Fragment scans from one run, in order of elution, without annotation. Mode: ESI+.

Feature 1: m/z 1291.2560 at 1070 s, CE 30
202.768 23
269.013 22
279.996 23
567.027 22
602.800 25
657.543 100
1054.372 29
1054.664 24

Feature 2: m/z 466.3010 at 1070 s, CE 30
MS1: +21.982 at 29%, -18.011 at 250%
79.374 100
88.112 85
91.774 84
116.104 75
122.449 86
189.356 68
201.595 70
221.094 83

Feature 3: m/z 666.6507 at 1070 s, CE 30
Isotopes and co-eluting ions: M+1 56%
71.964 80
250.252 100
292.147 91
302.865 81

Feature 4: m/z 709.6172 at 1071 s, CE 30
92.030 22
101.957 23
102.128 100
328.657 21
348.127 21
495.275 26
496.271 58
552.332 48
608.396 24
664.440 30

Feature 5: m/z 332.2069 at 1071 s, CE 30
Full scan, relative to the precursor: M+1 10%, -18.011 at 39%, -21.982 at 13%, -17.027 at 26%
88.112 100
139.909 66
169.087 66
202.502 64
288.497 56

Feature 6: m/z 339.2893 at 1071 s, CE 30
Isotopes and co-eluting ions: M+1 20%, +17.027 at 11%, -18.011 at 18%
73.046 59
164.928 55
209.080 72
339.291 100

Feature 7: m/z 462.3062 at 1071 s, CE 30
59.061 35
88.112 100
102.128 69
289.171 24

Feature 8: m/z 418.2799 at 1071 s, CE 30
74.096 47
88.112 100
102.127 39
253.071 36

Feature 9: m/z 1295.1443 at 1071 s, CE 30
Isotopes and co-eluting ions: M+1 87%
288.803 20
351.185 20
399.731 21
442.671 19
660.593 100
1039.908 23

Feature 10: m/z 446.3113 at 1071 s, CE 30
65.288 22
88.112 100
88.840 19
113.009 22
114.352 22
235.334 22

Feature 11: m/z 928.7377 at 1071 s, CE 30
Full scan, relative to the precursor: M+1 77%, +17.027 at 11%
104.955 60
485.079 66
928.727 100

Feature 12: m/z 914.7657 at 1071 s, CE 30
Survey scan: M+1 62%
113.060 100
173.081 81
176.207 40
191.796 38
531.945 42

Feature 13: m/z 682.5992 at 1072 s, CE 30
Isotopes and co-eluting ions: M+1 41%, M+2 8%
207.841 88
225.979 98
250.252 97
286.066 100

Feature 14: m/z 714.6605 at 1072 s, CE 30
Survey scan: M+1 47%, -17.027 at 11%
97.101 15
133.087 18
250.253 16
268.264 62
286.273 33
634.608 21
652.622 100

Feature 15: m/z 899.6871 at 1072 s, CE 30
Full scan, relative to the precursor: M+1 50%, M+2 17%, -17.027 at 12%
341.486 36
517.320 38
676.206 43
899.696 100

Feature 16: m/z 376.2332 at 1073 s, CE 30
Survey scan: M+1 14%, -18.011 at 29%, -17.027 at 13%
59.060 56
74.097 55
88.112 100
187.024 40
239.038 41

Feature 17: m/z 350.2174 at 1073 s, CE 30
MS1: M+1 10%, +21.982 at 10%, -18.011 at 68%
101.879 100
135.880 97
196.988 88
315.207 87

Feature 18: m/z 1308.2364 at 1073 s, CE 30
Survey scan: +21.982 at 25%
150.389 99
158.433 100
563.976 97

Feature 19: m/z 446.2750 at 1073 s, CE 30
59.060 22
88.112 100
102.128 20
220.036 18

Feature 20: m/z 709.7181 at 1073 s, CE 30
102.128 38
196.098 38
496.272 99
552.335 100
608.391 47
629.141 35

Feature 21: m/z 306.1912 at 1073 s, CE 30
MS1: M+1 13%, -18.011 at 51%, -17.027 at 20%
65.611 93
92.757 100
98.235 90
195.617 98
270.701 96

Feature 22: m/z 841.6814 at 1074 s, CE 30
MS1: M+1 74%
122.346 37
184.074 100
275.253 43
414.580 40

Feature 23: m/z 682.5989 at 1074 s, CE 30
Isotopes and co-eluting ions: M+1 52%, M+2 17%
78.731 83
80.457 88
80.816 83
92.740 89
213.748 100
232.289 98

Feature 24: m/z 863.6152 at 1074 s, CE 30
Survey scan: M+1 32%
184.073 100
190.068 10
210.043 10
540.545 11
863.620 76

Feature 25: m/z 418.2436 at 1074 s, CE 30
59.060 36
88.112 100
91.083 31
102.128 35
107.852 26
315.000 31
384.042 32

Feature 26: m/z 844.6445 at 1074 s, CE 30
184.073 100

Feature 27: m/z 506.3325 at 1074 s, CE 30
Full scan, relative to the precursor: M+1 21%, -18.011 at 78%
59.060 30
88.112 100
225.974 30
307.157 30

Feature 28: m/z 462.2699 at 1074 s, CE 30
59.060 39
88.112 100
102.128 75
124.908 28
168.924 25
270.766 26
375.302 34

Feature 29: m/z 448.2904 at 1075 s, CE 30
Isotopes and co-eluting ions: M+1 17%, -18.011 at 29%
88.112 100
95.086 15
97.065 14
115.075 17

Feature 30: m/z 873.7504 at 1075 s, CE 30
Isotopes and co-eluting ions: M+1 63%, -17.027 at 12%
184.073 21
210.138 15
238.252 21
250.254 100
286.159 13
293.303 12
630.621 47
648.627 14

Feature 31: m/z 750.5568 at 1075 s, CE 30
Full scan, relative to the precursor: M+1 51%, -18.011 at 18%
88.112 100
111.035 3
278.310 3
551.450 3
750.563 14

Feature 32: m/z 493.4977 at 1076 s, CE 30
57.070 56
59.060 89
66.925 37
85.101 46
97.101 100
102.128 98
111.116 54
125.845 42
241.246 39
439.836 43

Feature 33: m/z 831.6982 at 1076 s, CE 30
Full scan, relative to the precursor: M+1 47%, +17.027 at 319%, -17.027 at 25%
184.073 100
239.255 5
250.255 13
251.257 19
252.260 7
632.624 6
633.620 6

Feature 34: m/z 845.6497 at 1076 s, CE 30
184.073 100

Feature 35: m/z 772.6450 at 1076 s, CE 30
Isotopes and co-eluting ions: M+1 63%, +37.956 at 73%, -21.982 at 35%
101.646 15
109.480 15
114.395 18
184.073 100
232.905 16
275.462 17

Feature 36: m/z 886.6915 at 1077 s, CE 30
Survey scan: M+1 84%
113.060 100
117.628 67
175.739 63
483.599 63
664.552 76

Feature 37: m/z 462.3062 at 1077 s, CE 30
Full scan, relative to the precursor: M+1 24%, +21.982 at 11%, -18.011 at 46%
88.112 100
102.128 61
321.911 32
330.927 28

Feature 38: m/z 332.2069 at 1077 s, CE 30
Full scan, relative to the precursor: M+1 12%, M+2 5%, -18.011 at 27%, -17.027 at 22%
88.112 100
129.092 69
206.883 70
218.904 69
240.896 61
268.006 62
311.274 57

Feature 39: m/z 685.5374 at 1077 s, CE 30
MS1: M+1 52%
81.938 96
144.147 100

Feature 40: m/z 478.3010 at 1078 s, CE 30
59.060 4
88.112 100

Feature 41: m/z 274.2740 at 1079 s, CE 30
101.060 9
113.060 8
193.122 14
211.131 12
239.128 11
274.274 100

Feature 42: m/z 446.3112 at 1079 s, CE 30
59.060 32
88.112 100
102.128 26
266.724 15

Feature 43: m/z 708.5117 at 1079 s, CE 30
95.086 24
96.089 22
407.314 28
408.318 34
409.326 25
410.334 18
439.206 20
495.269 94
551.327 100
607.396 64

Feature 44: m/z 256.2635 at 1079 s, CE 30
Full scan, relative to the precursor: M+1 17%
52.317 13
75.720 11
86.531 11
194.010 15
211.731 13
256.263 100

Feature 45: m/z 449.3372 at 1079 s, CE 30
59.060 100
68.024 9
88.112 22
188.190 11

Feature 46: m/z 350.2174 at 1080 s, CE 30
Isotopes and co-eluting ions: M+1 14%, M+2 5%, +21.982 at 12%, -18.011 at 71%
63.003 80
113.068 86
187.952 87
251.210 100
307.337 100

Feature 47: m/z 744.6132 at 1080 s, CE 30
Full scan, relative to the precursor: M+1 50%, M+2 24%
93.070 50
95.086 57
184.073 62
309.243 42
339.290 52
353.303 61
423.347 100
445.330 43
603.549 54
625.517 64

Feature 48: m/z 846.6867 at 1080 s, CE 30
125.000 2
184.073 100
185.077 11

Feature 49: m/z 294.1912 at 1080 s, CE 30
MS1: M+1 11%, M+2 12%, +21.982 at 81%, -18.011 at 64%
69.171 91
69.513 82
72.855 100
92.628 80
172.139 87
200.477 83
221.117 79

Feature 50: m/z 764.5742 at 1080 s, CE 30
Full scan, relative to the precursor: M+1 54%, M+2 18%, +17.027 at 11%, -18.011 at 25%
102.128 100
180.196 4
373.353 5
477.663 5
667.470 5

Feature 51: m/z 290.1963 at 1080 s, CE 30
107.144 32
127.075 45
169.087 100
205.988 29
218.913 34

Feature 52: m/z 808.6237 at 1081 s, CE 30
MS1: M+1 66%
210.076 3
232.097 2
250.107 4
264.123 11
436.284 3
504.348 2
758.587 9
776.597 59
777.601 8
808.623 100

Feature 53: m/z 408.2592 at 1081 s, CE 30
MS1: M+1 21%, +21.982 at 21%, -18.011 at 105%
99.043 100
104.950 81
109.041 94
113.060 96
395.417 89

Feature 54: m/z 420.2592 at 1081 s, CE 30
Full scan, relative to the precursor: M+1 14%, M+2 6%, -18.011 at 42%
57.899 54
59.060 100
88.112 75
97.065 48
113.059 51
207.196 45
274.037 52
362.275 48

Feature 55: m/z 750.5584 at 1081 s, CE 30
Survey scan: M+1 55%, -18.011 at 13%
88.112 100
155.223 3
280.851 3
386.301 2

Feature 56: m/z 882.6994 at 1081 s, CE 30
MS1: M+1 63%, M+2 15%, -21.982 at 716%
98.078 5
184.073 8
195.966 1
201.056 1
251.729 1
615.835 1
731.371 1
882.699 100

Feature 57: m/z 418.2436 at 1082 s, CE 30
88.112 100
99.044 39
102.128 45
277.216 31

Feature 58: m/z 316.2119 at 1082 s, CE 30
77.042 41
88.112 100
102.092 49
262.130 43
316.213 69

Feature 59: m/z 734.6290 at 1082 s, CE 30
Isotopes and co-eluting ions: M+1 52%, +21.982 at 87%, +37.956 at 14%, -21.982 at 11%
184.072 97
512.276 86
565.442 100
593.597 94

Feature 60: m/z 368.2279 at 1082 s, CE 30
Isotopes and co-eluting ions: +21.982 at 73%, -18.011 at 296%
50.871 86
54.700 83
85.000 90
120.627 94
267.455 100

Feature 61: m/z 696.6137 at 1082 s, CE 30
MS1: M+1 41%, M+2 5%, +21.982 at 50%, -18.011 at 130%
88.112 100
102.127 91
147.988 76
251.121 87
319.942 96
506.035 80
687.296 87

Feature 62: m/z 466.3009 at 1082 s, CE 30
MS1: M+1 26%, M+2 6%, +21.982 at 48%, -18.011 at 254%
64.992 55
88.112 100
97.065 58
150.905 52
152.050 49

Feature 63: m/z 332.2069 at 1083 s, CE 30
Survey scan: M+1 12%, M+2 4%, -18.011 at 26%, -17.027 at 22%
67.909 42
70.228 51
88.112 100
90.510 55
101.321 45
171.958 48

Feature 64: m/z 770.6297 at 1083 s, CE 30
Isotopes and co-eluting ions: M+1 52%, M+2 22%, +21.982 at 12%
81.070 45
95.085 47
184.073 46
287.240 39
351.660 34
447.350 100
466.485 36
651.531 75
744.295 36
744.509 35

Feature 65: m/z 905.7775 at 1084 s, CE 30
119.840 50
143.765 44
184.073 100
228.374 47
280.406 46

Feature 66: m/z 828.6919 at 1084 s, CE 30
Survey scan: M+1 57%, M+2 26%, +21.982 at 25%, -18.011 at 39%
184.073 100
250.252 50
264.268 17

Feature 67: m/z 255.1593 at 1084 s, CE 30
56.685 80
88.312 84
109.101 97
126.026 100
219.177 94

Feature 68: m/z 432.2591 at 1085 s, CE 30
57.073 13
59.060 23
88.112 100
102.128 13

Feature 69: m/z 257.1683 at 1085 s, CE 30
56.560 13
70.273 14
88.178 13
129.573 20
154.649 12
195.648 12
213.071 13
257.168 100

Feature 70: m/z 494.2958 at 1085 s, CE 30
59.060 71
88.112 69
92.051 56
102.127 100
181.912 51
325.903 60
353.132 62

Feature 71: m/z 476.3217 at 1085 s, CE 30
59.060 48
88.112 100
102.128 49
170.140 32
276.697 31
398.961 32
446.937 32

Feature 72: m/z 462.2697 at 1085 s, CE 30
65.956 30
88.112 100
102.127 85
163.837 27
268.782 27
282.167 28

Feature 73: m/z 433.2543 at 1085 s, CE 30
55.520 24
59.060 100
88.112 57
115.465 30
145.293 24
261.105 24

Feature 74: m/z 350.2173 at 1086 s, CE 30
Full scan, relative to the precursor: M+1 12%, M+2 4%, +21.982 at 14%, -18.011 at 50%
51.441 88
70.868 90
96.556 90
126.871 100
147.556 85

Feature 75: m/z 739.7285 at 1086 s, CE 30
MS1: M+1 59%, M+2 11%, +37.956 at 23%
88.112 100
108.846 3
197.831 3
421.152 3

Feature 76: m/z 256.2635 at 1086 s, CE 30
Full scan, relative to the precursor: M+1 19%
111.044 13
194.009 11
256.263 100

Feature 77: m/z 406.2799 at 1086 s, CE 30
62.832 29
64.793 31
71.549 28
88.112 100
88.948 30
95.560 29
121.295 28
178.458 27
354.648 26
389.315 30

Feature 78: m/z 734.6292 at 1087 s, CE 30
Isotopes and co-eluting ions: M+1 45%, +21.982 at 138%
97.102 69
125.039 76
184.073 100
190.916 75

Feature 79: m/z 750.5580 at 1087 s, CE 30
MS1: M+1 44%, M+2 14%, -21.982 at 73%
88.112 90
97.862 2
146.894 2
281.351 2
287.850 2
448.344 4
641.465 2
750.552 100

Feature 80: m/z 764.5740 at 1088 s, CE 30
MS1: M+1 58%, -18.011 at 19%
102.128 100
129.825 4
154.110 4
273.026 4

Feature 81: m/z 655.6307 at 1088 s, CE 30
250.253 74
251.257 80
252.260 30
268.264 42
269.267 35
286.273 41
287.278 25
342.721 21
592.595 22
637.633 100

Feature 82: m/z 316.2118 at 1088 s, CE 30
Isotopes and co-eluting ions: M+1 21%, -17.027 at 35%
63.011 48
88.112 100
102.091 63
192.884 50
255.843 47

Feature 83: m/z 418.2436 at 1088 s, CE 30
59.060 36
74.096 39
88.112 100
102.128 35
285.802 38
364.721 29

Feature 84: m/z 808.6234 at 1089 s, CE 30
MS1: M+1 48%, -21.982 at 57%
184.073 34
264.124 16
776.596 58
808.623 100

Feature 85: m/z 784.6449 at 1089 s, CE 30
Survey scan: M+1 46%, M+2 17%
118.888 56
161.133 62
184.073 100
186.220 63
216.039 49
776.891 55

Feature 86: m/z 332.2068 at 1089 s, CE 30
55.116 59
74.693 62
75.241 55
88.112 100
94.735 53
102.438 56
123.472 57
141.284 58
169.085 79

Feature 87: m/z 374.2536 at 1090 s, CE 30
59.060 35
73.030 31
74.937 30
88.112 100
226.004 29
327.327 42

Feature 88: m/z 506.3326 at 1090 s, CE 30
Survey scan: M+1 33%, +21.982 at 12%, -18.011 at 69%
88.112 100

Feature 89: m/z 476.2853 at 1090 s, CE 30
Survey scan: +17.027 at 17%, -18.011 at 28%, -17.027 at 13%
59.061 47
88.112 100
102.128 59
139.454 31
322.468 39

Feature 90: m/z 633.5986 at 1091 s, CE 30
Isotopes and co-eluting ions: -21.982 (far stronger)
86.899 2
91.083 2
238.252 8
250.253 31
268.265 3
274.206 2
387.341 2
457.429 2
616.601 4
633.598 100

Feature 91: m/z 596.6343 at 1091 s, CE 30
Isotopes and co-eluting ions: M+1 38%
80.991 80
323.190 81
508.537 78
512.106 75
526.107 100

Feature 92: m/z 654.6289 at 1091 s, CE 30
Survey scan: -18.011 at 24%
100.785 25
106.397 29
270.278 26
457.547 29
592.605 100

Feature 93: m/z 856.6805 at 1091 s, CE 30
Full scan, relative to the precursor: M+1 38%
101.442 73
261.326 84
313.646 79
315.610 100
682.044 78

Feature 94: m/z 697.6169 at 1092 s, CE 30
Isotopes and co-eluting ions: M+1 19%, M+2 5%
88.112 100
111.044 4
129.054 4
438.436 3
578.512 3
623.256 3

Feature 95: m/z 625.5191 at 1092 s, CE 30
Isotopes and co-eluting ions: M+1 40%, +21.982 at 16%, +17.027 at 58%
81.070 37
165.128 55
383.368 100
402.081 28

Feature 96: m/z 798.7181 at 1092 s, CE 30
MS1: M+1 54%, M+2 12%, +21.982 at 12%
126.007 38
163.952 32
184.073 100

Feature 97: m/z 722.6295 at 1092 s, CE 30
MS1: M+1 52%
88.285 91
108.410 89
129.474 84
144.564 100
151.614 82
159.078 87
228.532 88

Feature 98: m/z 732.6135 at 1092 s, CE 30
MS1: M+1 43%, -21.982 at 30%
81.070 59
89.060 80
95.085 82
133.086 57
135.117 50
184.074 44
411.346 64
433.332 70
437.363 100
445.330 86

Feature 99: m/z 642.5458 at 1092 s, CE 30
88.112 33
250.253 100
294.694 26
341.304 39
383.369 56
397.329 32
523.482 47
607.568 60
623.618 71
624.621 88

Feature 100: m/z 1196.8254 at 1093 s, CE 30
157.127 77
473.774 100
1118.981 96

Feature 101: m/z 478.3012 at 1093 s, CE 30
59.060 2
88.112 100

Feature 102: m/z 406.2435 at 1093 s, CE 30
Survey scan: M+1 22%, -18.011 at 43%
60.093 18
70.633 15
88.112 100
97.065 17

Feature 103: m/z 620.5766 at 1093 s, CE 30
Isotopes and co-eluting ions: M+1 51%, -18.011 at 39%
81.070 85
88.112 100
95.085 53
109.101 57
121.101 89
149.133 58
184.073 55
238.926 42
250.254 75
561.841 40

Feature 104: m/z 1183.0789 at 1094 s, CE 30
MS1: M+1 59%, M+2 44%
168.152 70
176.139 83
291.036 86
422.377 83
1030.410 100
1055.988 89

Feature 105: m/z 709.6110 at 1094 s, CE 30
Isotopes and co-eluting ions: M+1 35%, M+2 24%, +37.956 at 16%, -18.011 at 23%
88.112 100
95.008 7
331.782 7
351.265 6
495.267 8
496.265 14
551.326 7
552.332 18
608.390 10

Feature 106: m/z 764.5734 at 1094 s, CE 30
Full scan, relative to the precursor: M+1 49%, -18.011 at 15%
88.112 24
102.128 100
347.418 3
696.795 3

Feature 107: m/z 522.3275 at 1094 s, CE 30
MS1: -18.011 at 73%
63.334 21
81.746 23
86.316 21
88.112 100
102.127 34
118.509 25
295.541 23

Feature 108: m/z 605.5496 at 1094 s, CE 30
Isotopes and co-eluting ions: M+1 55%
81.070 5
83.085 5
95.085 8
97.101 5
238.253 50
239.256 21
250.253 100
251.256 45
268.263 16
269.267 7

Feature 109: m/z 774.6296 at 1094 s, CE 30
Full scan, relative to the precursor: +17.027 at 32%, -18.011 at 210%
88.111 22
133.086 22
137.902 19
152.981 24
184.074 100
382.922 21
478.922 17
667.532 21

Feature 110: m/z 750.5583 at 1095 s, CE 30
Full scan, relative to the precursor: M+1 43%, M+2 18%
88.112 100
95.085 2
448.344 5
750.563 5

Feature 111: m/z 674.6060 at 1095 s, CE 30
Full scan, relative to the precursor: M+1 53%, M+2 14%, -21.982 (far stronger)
74.956 6
674.606 100

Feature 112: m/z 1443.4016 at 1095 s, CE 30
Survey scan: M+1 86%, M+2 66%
225.044 21
281.051 29
285.010 48
299.062 44
341.018 33
355.070 100
356.070 42
357.069 19
359.028 60
429.089 16

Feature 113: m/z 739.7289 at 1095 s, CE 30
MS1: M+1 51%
88.112 100

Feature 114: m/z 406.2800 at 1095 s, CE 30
88.112 100
102.128 53
188.100 28
329.343 25

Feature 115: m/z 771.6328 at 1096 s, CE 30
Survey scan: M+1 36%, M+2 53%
85.064 27
88.112 27
95.085 86
102.005 25
107.085 32
113.060 59
118.123 57
184.074 100
451.379 47
580.328 28

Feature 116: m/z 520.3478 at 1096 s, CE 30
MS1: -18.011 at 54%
88.112 100
102.128 53
161.841 26
183.797 28
261.171 27

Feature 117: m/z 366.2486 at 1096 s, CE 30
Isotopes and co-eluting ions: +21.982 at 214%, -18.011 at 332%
62.630 89
62.761 100
103.450 95
138.025 81
139.648 95
154.529 82
180.187 92

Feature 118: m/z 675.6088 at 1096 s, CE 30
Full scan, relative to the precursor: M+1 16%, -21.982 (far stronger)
75.068 6
657.603 1
675.609 100

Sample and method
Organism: Caenorhabditis elegans
MS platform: Thermo Orbitrap ID-X Tribrid
Medium: NGM plates with OP50, 51 mM NaCl
Time: day 1 adult
Method: positive mode lipidomics, C18
Material: whole worms (day 1 adults)
Genotype: wild type
Sample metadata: sample source: C.Elegans tissue
Project: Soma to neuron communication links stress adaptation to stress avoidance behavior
